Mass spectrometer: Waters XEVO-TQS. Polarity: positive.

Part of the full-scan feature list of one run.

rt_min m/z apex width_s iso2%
3.59 388.066 9.5e7 32 -
3.59 326.249 8.1e7 34 -
3.59 326.312 8.0e7 34 -
3.59 326.501 7.9e7 44 -
3.59 326.060 7.9e7 32 -
3.59 326.186 7.9e7 34 -
3.59 326.438 7.9e7 38 -
3.59 326.375 7.8e7 36 -
3.59 325.997 7.7e7 34 -
3.59 326.123 7.6e7 34 -
3.59 325.934 7.5e7 34 -
3.59 387.814 7.2e7 34 -
3.59 326.564 7.1e7 46 -
3.59 325.871 6.4e7 34 -
3.59 325.808 6.0e7 34 -
3.59 362.798 4.8e7 32 -
3.59 325.745 4.7e7 34 -
3.59 387.688 4.7e7 32 -
3.63 362.609 1.3e8 40 -
3.63 359.584 1.2e8 48 -
3.66 458.449 1.3e8 461 -
3.66 458.386 1.3e8 461 -
3.66 458.323 1.3e8 463 -
3.66 458.575 1.3e8 459 -
3.66 458.512 1.3e8 461 -
3.66 458.260 1.3e8 459 -
3.66 458.134 1.3e8 459 -
3.66 458.071 1.3e8 459 -
3.66 458.008 1.3e8 457 -
3.66 457.945 1.3e8 457 -
3.66 457.882 1.3e8 445 -
3.66 458.197 1.3e8 461 -
3.66 486.110 1.3e8 373 -
3.66 486.173 1.3e8 367 -
3.66 486.236 1.3e8 375 -
3.66 486.299 1.3e8 375 -
3.66 486.362 1.3e8 375 -
3.66 486.425 1.3e8 375 -
3.66 486.047 1.3e8 365 -
3.66 485.795 1.3e8 130 -
3.66 485.858 1.3e8 160 -
3.66 485.921 1.3e8 162 -
3.66 485.984 1.3e8 351 -
3.66 486.488 1.3e8 377 -
3.66 487.181 1.3e8 94 -
3.66 487.244 1.3e8 94 -
3.66 487.307 1.3e8 92 -
3.66 487.433 1.3e8 94 -
3.66 487.496 1.3e8 92 -
3.66 487.559 1.3e8 92 -
3.66 487.370 1.3e8 94 -
3.66 487.118 1.3e8 92 -
3.66 486.551 1.3e8 369 -
3.66 486.614 1.3e8 355 -
3.66 486.677 1.3e8 162 -
3.66 486.740 1.3e8 136 -
3.66 487.055 1.3e8 92 -
3.66 486.992 1.3e8 92 -
3.66 486.929 1.3e8 92 -
3.66 486.866 1.3e8 102 -
3.66 486.803 1.3e8 122 -
3.66 268.085 9.1e7 26 -
3.66 267.959 8.3e7 26 -
3.66 267.833 7.1e7 26 -
3.66 268.526 6.6e7 26 -
3.66 267.769 6.3e7 30 -
3.66 267.706 5.5e7 26 -
3.69 458.701 1.3e8 403 -
3.69 458.638 1.3e8 443 -
3.69 458.764 1.3e8 160 -
3.69 459.646 1.3e8 112 -
3.69 459.583 1.3e8 124 -
3.69 459.520 1.3e8 128 -
3.69 459.079 1.3e8 126 -
3.69 459.016 1.3e8 126 -
3.69 458.953 1.3e8 126 -
3.69 458.890 1.3e8 130 -
3.69 458.827 1.3e8 154 -
3.69 459.457 1.3e8 128 -
3.69 459.394 1.3e8 128 -
3.69 459.142 1.3e8 126 -
3.69 459.331 1.3e8 128 -
3.69 459.268 1.3e8 128 -
3.69 459.205 1.3e8 128 -
3.69 457.819 1.3e8 415 -
3.69 457.756 1.3e8 335 -
3.69 487.622 1.3e8 90 -
3.73 459.709 1.3e8 90 -
3.73 240.230 1.3e8 36 -
3.73 240.293 1.3e8 36 -
3.73 240.356 1.3e8 34 -
3.73 240.419 1.3e8 34 -
3.73 240.482 1.3e8 34 -
3.73 239.978 1.3e8 34 -
3.73 240.041 1.3e8 34 -
3.73 240.104 1.3e8 36 -
3.73 334.630 1.3e8 42 -
3.73 240.545 1.3e8 28 -
3.73 91.049 7.2e7 30 -
3.76 240.167 1.3e8 36 -
